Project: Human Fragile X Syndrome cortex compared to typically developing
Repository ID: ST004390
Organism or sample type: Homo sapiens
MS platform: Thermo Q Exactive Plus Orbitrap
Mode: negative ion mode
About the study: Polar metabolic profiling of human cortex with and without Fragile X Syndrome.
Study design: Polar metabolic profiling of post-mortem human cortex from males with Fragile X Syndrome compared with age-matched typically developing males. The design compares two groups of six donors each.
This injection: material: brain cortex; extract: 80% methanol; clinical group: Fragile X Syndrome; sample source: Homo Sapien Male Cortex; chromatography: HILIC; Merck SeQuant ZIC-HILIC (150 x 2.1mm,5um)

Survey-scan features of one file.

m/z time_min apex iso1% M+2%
92.726 1.42 3.2e4 - -
546.321 1.43 2.0e5 29 6
421.227 1.43 1.9e5 22 -
408.286 1.43 4.2e4 - -
398.310 1.43 3.3e4 - -
902.641 1.45 2.4e5 67 -
863.566 1.45 1.2e5 54 -
562.521 1.45 1.1e5 37 -
589.366 1.45 9.4e4 33 -
816.577 1.45 9.1e4 63 -
426.341 1.45 8.2e4 28 -
876.626 1.45 7.8e4 52 -
499.270 1.45 6.0e4 - -
807.505 1.45 5.6e4 - -
405.263 1.45 5.5e4 - -
866.555 1.45 5.5e4 - -
353.216 1.45 4.9e4 - -
772.527 1.45 4.9e4 - -
87.729 1.45 4.6e4 - -
588.368 1.45 3.5e4 - -
722.512 1.45 3.3e4 - -
362.714 1.45 3.2e4 - -
239.060 1.45 1.6e5 - -
311.296 1.45 9.3e4 - -
406.777 1.45 8.1e4 - -
419.257 1.45 7.8e4 - -
313.079 1.45 7.1e4 - -
560.336 1.45 6.5e4 33 -
443.248 1.45 4.1e4 - -
544.341 1.45 3.2e4 - -
145.051 1.47 3.4e5 - -
370.279 1.47 2.5e5 28 4
774.545 1.47 2.0e5 71 -
105.045 1.47 1.9e5 - -
704.921 1.47 1.7e5 85 -
750.545 1.47 1.6e5 - -
163.061 1.47 1.5e5 - -
150.066 1.47 1.4e5 - -
159.067 1.47 1.3e5 - -
110.035 1.47 1.2e5 - -
565.540 1.47 1.2e5 - -
107.024 1.47 1.1e5 - -
842.556 1.47 8.7e4 42 -
746.514 1.47 8.2e4 - -
515.265 1.47 7.3e4 39 -
769.934 1.47 6.8e4 96 -
755.918 1.47 6.7e4 58 -
763.512 1.47 6.5e4 - -
335.187 1.47 6.4e4 - -
331.264 1.47 6.4e4 - -
862.609 1.47 6.3e4 - -
511.305 1.47 4.8e4 - -
177.055 1.47 4.7e4 - -
149.009 1.47 4.0e4 - -
498.931 1.47 3.3e4 - -
589.867 1.47 7.0e4 - -
530.326 1.47 6.0e4 29 -
327.191 1.47 5.5e4 - -
384.764 1.47 5.3e4 - -
650.368 1.47 4.3e4 - -
689.897 1.47 4.0e4 - -
309.280 1.47 4.0e4 - -
336.327 1.47 3.3e4 - -
91.029 1.49 2.4e5 - -
766.542 1.49 2.0e5 59 -
134.035 1.49 1.9e5 - -
148.051 1.49 1.8e5 - -
120.056 1.49 1.7e5 - -
792.545 1.49 1.7e5 - -
118.040 1.49 1.4e5 - -
123.055 1.49 1.3e5 - -
82.040 1.49 1.1e5 - -
85.771 1.49 9.9e4 - -
818.555 1.49 6.7e4 - -
870.588 1.49 5.2e4 - -
779.579 1.49 4.7e4 - -
297.047 1.49 4.4e4 - -
564.537 1.50 3.0e5 - -
223.028 1.50 1.5e5 - -
646.615 1.50 5.5e4 - -
593.571 1.50 5.2e4 - -
699.497 1.50 4.9e4 - -
489.606 1.50 4.5e4 63 -
561.380 1.50 4.0e4 - -
283.277 1.50 3.8e4 - -
310.275 1.50 3.7e4 - -
518.289 1.50 3.3e4 - -
770.924 1.52 2.5e5 70 -
916.658 1.52 1.6e5 54 -
294.651 1.52 1.4e5 - -
891.646 1.52 1.2e5 - -
871.475 1.52 1.2e5 99 -
81.658 1.52 1.1e5 - -
857.459 1.52 9.9e4 80 -
784.940 1.52 8.7e4 101 -
762.945 1.52 8.3e4 - -
81.714 1.52 7.7e4 - -
816.457 1.52 7.6e4 96 -
733.906 1.52 7.6e4 - -
720.898 1.52 6.2e4 88 -
742.541 1.52 6.0e4 - -
775.953 1.52 5.3e4 - -
590.311 1.52 1.2e5 28 -
457.247 1.52 4.3e4 - -
498.950 1.52 3.9e4 69 -
534.292 1.52 3.8e4 - -
726.545 1.54 1.3e5 48 -
592.568 1.54 1.1e5 - -
802.441 1.54 1.1e5 100 -
112.984 1.54 9.9e4 - -
757.915 1.54 9.4e4 95 -
751.549 1.54 8.0e4 - -
87.329 1.54 7.8e4 - -
894.628 1.54 7.7e4 - -
283.251 1.54 7.5e4 - -
87.385 1.54 7.0e4 - -
808.668 1.54 6.7e4 - -
83.216 1.54 6.1e4 - -
83.272 1.54 5.3e4 - -
877.630 1.54 4.4e4 - -
716.524 1.54 4.3e4 - -
280.236 1.54 3.5e4 - -
673.482 1.55 1.1e5 - -
376.252 1.55 7.2e4 - -
506.289 1.55 7.1e4 - -
407.784 1.55 5.7e4 - -
386.274 1.55 4.1e4 - -
550.316 1.55 3.8e4 - -
647.466 1.55 3.4e4 - -
608.321 1.57 1.5e5 - -
528.310 1.57 9.7e4 - -
153.991 1.57 9.4e4 - -
321.220 1.57 8.9e4 22 -
778.577 1.57 8.5e4 - -
92.941 1.57 8.5e4 - -
566.978 1.57 7.9e4 - -
279.164 1.57 6.7e4 - -
275.169 1.57 5.8e4 - -
734.407 1.57 5.7e4 - -
744.555 1.57 5.3e4 - -
313.175 1.57 5.3e4 - -
255.251 1.57 5.1e4 - -
846.587 1.57 4.9e4 - -
966.519 1.57 4.9e4 - -
384.258 1.57 4.8e4 - -
323.169 1.57 4.3e4 - -
255.219 1.57 1.3e5 - -
636.352 1.57 7.6e4 - -
528.274 1.57 3.3e4 - -
920.652 1.59 2.0e5 61 -
297.244 1.59 2.0e5 - -
327.233 1.59 1.8e5 23 -
255.245 1.59 1.2e5 - -
864.486 1.59 1.1e5 103 -
94.554 1.59 1.1e5 - -
305.249 1.59 8.1e4 - -
843.462 1.59 8.0e4 - -
92.997 1.59 7.1e4 - -
934.664 1.59 6.2e4 - -
94.610 1.59 5.5e4 - -
368.281 1.59 5.0e4 - -
849.605 1.59 4.6e4 - -
295.153 1.59 4.2e4 - -
567.312 1.59 3.9e4 - -
332.678 1.59 3.7e4 - -
307.195 1.59 3.6e4 - -
313.165 1.59 1.4e5 22 -
267.144 1.59 8.5e4 - -
584.358 1.59 7.4e4 - -
397.226 1.59 4.2e4 - -
529.313 1.59 3.5e4 - -
794.555 1.61 2.2e5 - -
893.623 1.61 1.8e5 - -
279.233 1.61 1.6e5 - -
939.991 1.61 1.5e5 - -
267.233 1.61 9.8e4 - -
307.159 1.61 8.7e4 - -
353.200 1.61 7.7e4 - -
799.963 1.61 7.6e4 66 -
242.220 1.61 7.1e4 - -
342.248 1.61 5.9e4 - -
904.654 1.61 5.0e4 - -
321.211 1.61 4.8e4 - -
257.176 1.61 3.8e4 - -
78.958 1.61 3.6e4 - -
337.133 1.62 1.3e5 - -
283.281 1.62 7.6e4 - -
437.268 1.62 7.4e4 - -
566.643 1.62 6.0e4 - -
609.325 1.62 5.3e4 - -
556.278 1.62 4.6e4 - -
284.223 1.62 3.9e4 - -
337.206 1.62 3.8e4 - -
283.111 1.62 3.4e4 - -
277.184 1.62 3.4e4 - -
283.138 1.62 3.3e4 - -
604.326 1.62 3.2e4 - -
531.273 1.64 3.0e5 30 -
253.217 1.64 2.6e5 - -
507.273 1.64 2.0e5 - -
